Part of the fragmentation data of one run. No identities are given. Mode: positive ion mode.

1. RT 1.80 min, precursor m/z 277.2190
(79.0583 37%); (91.0578 75%); (92.0633 12%); (93.0722 19%); (105.0714 18%); (107.0878 15%); (120.0825 14%); (132.9069 57%); (133.9146 100%); (149.9087 33%); (150.9154 24%); (151.9159 34%); (167.9211 15%); (198.9379 26%)

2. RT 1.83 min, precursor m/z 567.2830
(86.0970 19%); (224.0933 15%); (237.1196 15%); (313.1610 14%); (323.1639 82%); (324.1675 27%); (333.2218 11%); (369.1483 52%); (384.2020 21%); (420.2159 100%); (420.4416 11%); (421.2208 39%); (468.2211 26%); (567.2881 46%)

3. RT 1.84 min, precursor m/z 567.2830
(86.0996 10%); (138.0581 23%); (206.0834 12%); (224.0865 14%); (251.1491 9%); (277.0257 18%); (277.1369 9%); (323.1638 38%); (324.1669 18%); (369.1474 14%); (384.1951 10%); (420.2139 100%); (421.2113 16%); (567.2781 26%)

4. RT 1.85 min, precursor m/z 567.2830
(178.0885 8%); (191.1412 6%); (224.0896 9%); (285.1121 7%); (302.1255 7%); (323.1630 21%); (324.1687 9%); (376.1959 10%); (384.1897 7%); (409.1920 6%); (420.2174 100%); (421.2155 7%); (499.2493 8%); (567.2801 28%)

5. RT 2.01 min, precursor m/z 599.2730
(109.0971 20%); (111.0479 100%); (169.0515 43%); (169.0877 23%); (179.1067 25%); (187.1006 23%); (206.0569 35%); (227.0971 56%); (355.1400 68%); (395.1774 69%); (413.1845 32%); (414.1918 23%); (453.2080 78%); (599.2817 81%)

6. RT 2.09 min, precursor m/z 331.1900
(91.0569 100%); (92.0609 12%); (93.0752 5%); (138.0590 4%); (141.0694 6%); (158.0620 4%); (197.0215 19%); (197.0833 7%); (211.1008 5%); (211.8769 7%); (217.0298 4%); (218.1499 4%); (227.8783 4%); (240.2781 9%)

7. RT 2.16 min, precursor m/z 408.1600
(126.9456 4%); (180.0830 7%); (205.0744 6%); (206.0856 33%); (207.0922 11%); (219.1169 3%); (227.1568 8%); (235.0910 9%); (250.0706 4%); (263.0857 100%); (264.0887 14%); (281.1019 5%); (294.1281 3%); (364.1992 4%)

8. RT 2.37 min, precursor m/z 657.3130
(111.0470 37%); (112.0478 6%); (125.0998 12%); (169.0838 12%); (187.0993 17%); (191.0730 7%); (209.0871 7%); (227.0935 65%); (245.1433 16%); (267.1279 23%); (413.1831 100%); (414.1853 10%); (453.2132 45%); (657.3177 34%)

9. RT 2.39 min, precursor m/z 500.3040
(186.0977 17%); (188.0682 16%); (196.0719 17%); (197.0430 13%); (205.1069 16%); (244.1321 17%); (248.0981 13%); (335.2216 13%); (342.1793 28%); (353.2329 89%); (354.2242 12%); (354.2436 20%); (482.2900 51%); (500.2992 100%)

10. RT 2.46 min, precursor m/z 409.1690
(117.0714 7%); (131.0835 5%); (163.0474 8%); (181.1033 12%); (186.0979 5%); (212.2404 7%); (221.1610 5%); (263.0889 7%); (270.8434 5%); (291.1796 4%); (346.1417 4%); (351.2162 4%); (369.9732 5%); (409.1673 100%)

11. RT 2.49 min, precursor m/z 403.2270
(77.0409 3%); (91.0578 10%); (93.0726 6%); (105.0739 10%); (115.0563 48%); (116.0596 5%); (117.0721 100%); (118.0749 9%); (121.0667 3%); (145.0674 8%); (173.0630 30%); (186.0916 7%); (244.1330 6%); (258.1518 5%)

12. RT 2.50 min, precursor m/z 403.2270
(91.0575 9%); (93.0724 6%); (105.0729 13%); (115.0566 34%); (117.0729 100%); (118.0760 9%); (121.0651 6%); (145.0673 12%); (173.0618 30%); (174.0640 7%); (174.0953 5%); (186.0933 13%); (244.1396 6%); (258.1518 5%)

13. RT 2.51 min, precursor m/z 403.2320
(91.0563 11%); (105.0723 12%); (115.0569 37%); (116.0604 4%); (117.0725 100%); (118.0767 7%); (121.0684 4%); (145.0677 7%); (173.0633 25%); (174.0935 3%); (186.0968 11%); (240.1477 3%); (244.1354 4%); (258.1512 3%)

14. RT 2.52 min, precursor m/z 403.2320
(91.0577 12%); (93.0720 6%); (105.0723 11%); (115.0570 53%); (116.0622 6%); (117.0721 100%); (118.0773 8%); (121.0688 8%); (145.0672 11%); (173.0634 41%); (174.0699 4%); (186.0956 13%); (240.1409 4%); (258.1572 5%)

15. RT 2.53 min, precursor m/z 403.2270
(91.0567 9%); (93.0742 8%); (105.0726 9%); (115.0572 40%); (116.0595 8%); (117.0725 100%); (118.0756 6%); (121.0689 5%); (145.0687 9%); (173.0634 29%); (174.0954 5%); (186.0967 10%); (230.0829 4%); (373.0978 17%)

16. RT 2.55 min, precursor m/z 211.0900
(65.0399 16%); (77.0444 17%); (80.9769 14%); (96.9660 10%); (115.0562 34%); (140.0527 16%); (142.0555 20%); (152.0594 12%); (167.0655 73%); (168.0712 21%); (169.0781 100%); (185.0755 14%); (193.0806 68%); (194.0800 13%)

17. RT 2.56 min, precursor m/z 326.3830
(184.2110 3%); (186.2259 13%); (187.2275 5%); (207.8820 3%); (209.8772 100%); (210.8753 9%); (225.8853 2%); (227.8855 31%); (326.3828 41%)

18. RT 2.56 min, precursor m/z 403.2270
(91.0564 11%); (115.0569 41%); (117.0725 100%); (118.0756 9%); (145.0691 6%); (173.0641 34%); (174.0948 13%); (183.0308 7%); (186.0966 14%); (240.1413 8%); (244.1365 6%); (327.0857 6%); (373.0967 46%); (374.0941 10%)

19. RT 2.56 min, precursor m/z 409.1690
(86.0909 3%); (100.1213 3%); (104.1194 16%); (114.0962 5%); (120.0901 5%); (150.0273 4%); (161.0940 3%); (167.1220 7%); (170.0966 4%); (181.1028 3%); (183.0970 4%); (224.0932 6%); (290.1174 5%); (409.1683 100%)

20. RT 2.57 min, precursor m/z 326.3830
(116.0546 4%); (186.2266 26%); (187.2351 5%); (207.8861 2%); (209.8764 100%); (210.8792 19%); (211.8766 6%); (227.8866 34%); (227.9187 2%); (228.8838 3%); (228.8981 2%); (245.8949 5%); (326.3847 37%)

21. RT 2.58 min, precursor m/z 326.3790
(100.0780 2%); (149.9487 3%); (186.2245 17%); (187.2226 2%); (207.8792 8%); (209.8767 100%); (210.8788 5%); (227.8858 33%); (228.8876 3%); (245.9008 5%); (281.2922 2%)

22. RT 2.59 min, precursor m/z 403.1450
(91.0573 10%); (115.0569 48%); (117.0727 100%); (118.0769 17%); (145.0660 13%); (173.0632 31%); (174.1012 11%); (186.0936 12%); (211.0279 11%); (327.0885 15%); (329.0711 11%); (330.0698 13%); (353.0667 10%); (373.0965 95%)

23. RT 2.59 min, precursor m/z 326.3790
(171.1008 3%); (184.2088 3%); (185.0705 3%); (186.2237 11%); (187.2320 3%); (198.9374 3%); (207.8795 6%); (209.8779 100%); (210.8784 14%); (211.8778 7%); (227.8878 34%); (228.8925 3%); (229.8827 4%)

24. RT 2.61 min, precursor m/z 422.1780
(180.0826 4%); (205.0772 4%); (206.0883 19%); (207.0950 6%); (235.0881 4%); (263.0855 100%); (264.0892 13%); (281.0917 3%)

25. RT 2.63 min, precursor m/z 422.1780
(180.0843 5%); (181.0856 2%); (204.0713 3%); (205.0819 11%); (206.0873 26%); (207.0947 5%); (235.0877 4%); (245.0839 3%); (263.0847 100%); (264.0879 21%); (279.0975 2%); (281.0930 4%); (291.0817 3%); (357.2249 3%)

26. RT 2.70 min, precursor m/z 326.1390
(209.8785 100%); (210.8663 3%); (210.8796 15%); (211.8791 5%); (227.8872 28%); (245.8957 6%)

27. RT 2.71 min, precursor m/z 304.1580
(91.0570 17%); (115.0571 80%); (116.0605 6%); (117.0727 100%); (118.0755 6%); (145.0690 4%); (173.0612 4%)

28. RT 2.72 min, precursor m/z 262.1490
(146.0985 5%); (172.0788 5%); (186.0959 13%); (187.1013 14%); (188.1099 3%); (202.1258 5%); (203.1359 13%); (205.0729 3%); (206.0830 7%); (232.0999 14%); (246.1162 100%); (247.1226 36%); (248.1265 3%); (262.1485 28%)

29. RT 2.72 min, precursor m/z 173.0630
(65.0426 21%); (77.0419 11%); (79.0615 11%); (91.0596 30%); (101.0433 12%); (107.0523 11%); (115.0604 12%); (121.0682 26%); (131.0532 82%); (132.0571 14%); (145.0678 100%); (146.0754 24%); (146.1117 29%); (160.0949 15%)

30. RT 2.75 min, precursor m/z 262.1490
(146.0641 3%); (146.0966 3%); (173.0847 3%); (186.0936 12%); (187.1021 15%); (188.1090 3%); (202.1266 4%); (203.1326 12%); (205.0787 3%); (232.0996 14%); (246.1161 100%); (247.1224 35%); (248.1271 3%); (262.1479 28%)

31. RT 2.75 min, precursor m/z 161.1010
(77.0411 36%); (91.0565 39%); (103.0565 47%); (105.0729 45%); (115.0563 45%); (116.0645 11%); (117.0720 30%); (121.0674 51%); (127.0568 36%); (128.0639 33%); (131.0516 100%); (132.0541 12%); (145.0678 48%); (146.0760 47%)

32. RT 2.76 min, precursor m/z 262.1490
(146.0997 3%); (173.0867 2%); (186.0934 13%); (187.1019 15%); (188.1095 3%); (202.1248 4%); (203.1339 14%); (205.0782 3%); (206.0825 3%); (232.1008 15%); (246.1161 100%); (247.1222 33%); (248.1258 4%); (262.1479 30%)

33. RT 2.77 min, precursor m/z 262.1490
(146.0998 4%); (172.0788 4%); (173.0861 3%); (186.0935 11%); (187.1021 13%); (188.1073 5%); (202.1262 4%); (203.1340 12%); (205.0760 3%); (206.0809 4%); (232.0999 13%); (246.1166 100%); (247.1227 36%); (262.1474 30%)

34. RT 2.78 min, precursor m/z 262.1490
(146.0621 3%); (146.0992 3%); (186.0959 10%); (187.1033 13%); (188.1106 3%); (202.1237 6%); (203.1340 18%); (205.0758 3%); (206.0824 4%); (232.0993 12%); (246.1165 100%); (247.1225 38%); (248.1349 4%); (262.1471 29%)

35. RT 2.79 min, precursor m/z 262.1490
(145.0900 4%); (146.0679 3%); (146.0973 4%); (186.0937 15%); (187.1015 18%); (188.1106 4%); (202.1302 4%); (203.1348 14%); (206.0866 4%); (232.1007 12%); (246.1158 100%); (247.1235 26%); (248.1317 4%); (262.1475 27%)

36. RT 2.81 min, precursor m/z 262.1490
(91.0565 6%); (133.9134 4%); (146.0594 7%); (160.1132 5%); (186.0963 10%); (187.0994 14%); (203.1332 18%); (206.0840 4%); (230.0835 6%); (232.1046 15%); (233.1076 5%); (246.1164 100%); (247.1237 40%); (248.1287 4%)

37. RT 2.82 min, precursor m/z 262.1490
(91.0558 12%); (132.9039 6%); (145.0824 9%); (146.0630 7%); (154.0640 5%); (172.0714 5%); (186.0924 16%); (187.1013 25%); (203.1359 16%); (204.1353 5%); (219.0890 6%); (246.1164 100%); (247.1210 28%); (262.1522 22%)

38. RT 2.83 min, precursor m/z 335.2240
(91.0564 12%); (115.0566 69%); (117.0723 100%); (118.0771 3%); (145.0668 4%); (173.0640 3%); (217.0959 6%); (276.9010 2%)

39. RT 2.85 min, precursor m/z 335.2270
(91.0569 14%); (115.0564 79%); (116.0585 4%); (117.0722 100%); (118.0736 4%); (173.0658 4%); (217.0918 9%)

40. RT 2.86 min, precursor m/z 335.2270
(91.0571 12%); (115.0570 86%); (116.0602 11%); (117.0725 100%); (118.0772 2%); (129.0701 2%); (145.0684 4%); (173.0635 3%); (217.0910 6%); (258.8972 3%); (274.1263 4%)

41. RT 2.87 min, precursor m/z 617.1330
(136.0637 100%); (149.0269 9%); (156.0323 8%); (171.0411 7%); (193.0482 19%); (200.0974 5%); (216.0520 5%); (229.1641 6%); (237.0780 16%); (280.1091 47%); (281.1228 5%); (281.1723 9%); (385.0995 6%); (409.1550 10%)

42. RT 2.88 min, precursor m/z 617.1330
(136.0645 99%); (149.0280 23%); (156.0827 7%); (171.0449 24%); (193.0539 20%); (215.0327 23%); (237.0772 22%); (280.1068 100%); (363.1678 9%); (372.2514 7%); (429.1327 8%); (506.2249 7%); (529.7026 10%); (573.3369 7%)

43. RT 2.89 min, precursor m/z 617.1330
(136.0669 100%); (144.0696 8%); (149.0230 29%); (193.0526 50%); (217.1627 8%); (237.0781 24%); (238.0790 19%); (242.1201 8%); (258.1568 14%); (280.1075 60%); (281.1079 12%); (282.1125 13%); (421.1303 8%); (527.7273 17%)

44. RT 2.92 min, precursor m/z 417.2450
(86.0981 4%); (91.0565 7%); (115.0566 27%); (117.0724 100%); (118.0743 7%); (129.0746 4%); (145.0679 10%); (172.0812 5%); (173.0627 28%); (174.0673 5%); (186.0943 7%); (202.0866 3%); (240.1438 5%); (258.1515 13%)

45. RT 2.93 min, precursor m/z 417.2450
(86.0996 4%); (91.0573 7%); (115.0569 30%); (116.0627 3%); (117.0723 100%); (118.0761 8%); (145.0678 10%); (158.0927 2%); (172.0786 3%); (173.0627 43%); (174.0653 2%); (186.0962 10%); (240.1443 6%); (258.1485 12%)

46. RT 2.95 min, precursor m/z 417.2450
(86.0988 3%); (91.0583 7%); (115.0572 32%); (117.0726 100%); (118.0762 6%); (145.0682 10%); (149.0280 4%); (173.0637 40%); (174.0660 3%); (174.0943 2%); (186.0944 8%); (202.0886 3%); (240.1422 6%); (258.1528 9%)

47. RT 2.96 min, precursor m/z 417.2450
(86.0989 4%); (91.0564 6%); (115.0567 32%); (116.0608 4%); (117.0723 100%); (118.0761 7%); (145.0663 7%); (149.0270 3%); (173.0626 33%); (174.0697 3%); (186.0946 10%); (202.0904 5%); (240.1431 6%); (258.1502 10%)

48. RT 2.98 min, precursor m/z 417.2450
(86.0988 5%); (91.0589 6%); (115.0569 33%); (117.0726 100%); (118.0735 8%); (145.0679 10%); (149.0258 11%); (173.0624 41%); (174.0670 6%); (174.0923 5%); (186.0951 8%); (202.0875 7%); (240.1492 8%); (258.1561 6%)

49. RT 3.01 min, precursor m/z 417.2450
(91.0563 5%); (115.0576 29%); (116.0625 3%); (117.0728 100%); (118.0750 8%); (145.0664 6%); (149.0299 3%); (173.0625 30%); (174.0917 8%); (186.0943 7%); (202.0862 4%); (230.0848 6%); (240.1428 6%); (258.1521 3%)

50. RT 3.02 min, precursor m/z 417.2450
(86.0976 5%); (91.0563 5%); (115.0573 31%); (117.0727 100%); (118.0750 7%); (129.0716 4%); (145.0682 7%); (149.0278 3%); (173.0635 33%); (174.0959 6%); (186.0940 11%); (230.0868 6%); (240.1438 4%); (258.1534 5%)

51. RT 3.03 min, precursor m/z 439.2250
(86.0989 38%); (103.0541 41%); (105.0682 27%); (149.0243 26%); (196.0783 100%); (197.0818 29%); (213.1110 27%); (264.1303 30%); (280.1465 26%); (281.1363 24%); (282.1532 78%); (327.1362 54%); (330.8245 25%); (347.8205 38%)

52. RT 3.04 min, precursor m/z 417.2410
(91.0566 6%); (115.0564 34%); (116.0606 3%); (117.0725 100%); (118.0753 8%); (129.0712 5%); (145.0702 5%); (173.0630 34%); (174.0620 3%); (174.0944 12%); (186.0954 10%); (230.0881 4%); (240.1443 6%); (258.1553 3%)

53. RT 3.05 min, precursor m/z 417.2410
(91.0556 10%); (115.0565 35%); (116.0633 4%); (117.0727 100%); (118.0762 11%); (145.0672 8%); (158.0985 2%); (173.0627 36%); (174.0644 5%); (174.0957 7%); (186.0976 13%); (230.0853 6%); (240.1425 6%); (258.1541 5%)

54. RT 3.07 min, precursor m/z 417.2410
(86.0984 3%); (91.0573 8%); (115.0573 40%); (116.0621 4%); (117.0721 100%); (118.0754 9%); (145.0679 6%); (173.0637 29%); (174.0944 9%); (186.0951 8%); (202.0936 4%); (230.0820 5%); (240.1408 12%); (258.1519 7%)

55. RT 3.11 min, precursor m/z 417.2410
(91.0565 8%); (105.0711 4%); (115.0567 39%); (117.0726 100%); (118.0770 4%); (145.0687 9%); (173.0624 41%); (174.0974 11%); (186.0959 17%); (187.1022 5%); (202.0870 4%); (230.0859 7%); (240.1422 11%); (258.1510 7%)

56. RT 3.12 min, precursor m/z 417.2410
(91.0592 8%); (105.0743 6%); (115.0555 33%); (117.0720 100%); (118.0752 9%); (145.0676 6%); (170.0985 4%); (173.0629 18%); (174.0979 6%); (186.0959 12%); (202.0897 5%); (212.1424 4%); (230.0816 5%); (240.1448 5%)

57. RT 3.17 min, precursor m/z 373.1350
(127.0466 4%); (133.0701 6%); (135.0477 5%); (183.0362 13%); (211.0227 6%); (271.0630 7%); (282.0527 8%); (283.0625 5%); (284.0626 4%); (297.0816 11%); (300.0675 8%); (315.0935 5%); (328.0614 7%); (343.0859 100%)

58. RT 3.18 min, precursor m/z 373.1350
(183.0353 21%); (211.0327 14%); (271.0645 21%); (272.0687 15%); (283.0609 9%); (297.0802 9%); (300.0659 32%); (315.0872 12%); (324.0812 7%); (325.0740 10%); (328.0598 7%); (343.0843 100%); (344.0816 38%); (344.1029 9%)

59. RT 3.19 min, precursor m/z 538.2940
(195.0706 21%); (196.0724 14%); (221.0715 7%); (241.2342 7%); (264.1417 11%); (281.1047 14%); (325.1529 7%); (326.1288 33%); (327.1393 22%); (349.1862 7%); (379.2056 8%); (425.2096 100%); (426.2155 11%); (439.2222 15%)

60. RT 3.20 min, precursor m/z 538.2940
(195.0716 11%); (196.0761 15%); (265.1362 12%); (280.1328 13%); (281.0978 7%); (312.1082 7%); (326.1357 35%); (379.2059 7%); (393.2246 7%); (407.2061 13%); (425.2096 100%); (426.2107 37%); (439.2236 43%); (538.2991 13%)

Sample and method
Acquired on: Xevo G2 Q-Tof
Preparation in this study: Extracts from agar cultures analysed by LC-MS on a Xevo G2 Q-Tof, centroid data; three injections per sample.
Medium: PDA
Run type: medium control
Dataset: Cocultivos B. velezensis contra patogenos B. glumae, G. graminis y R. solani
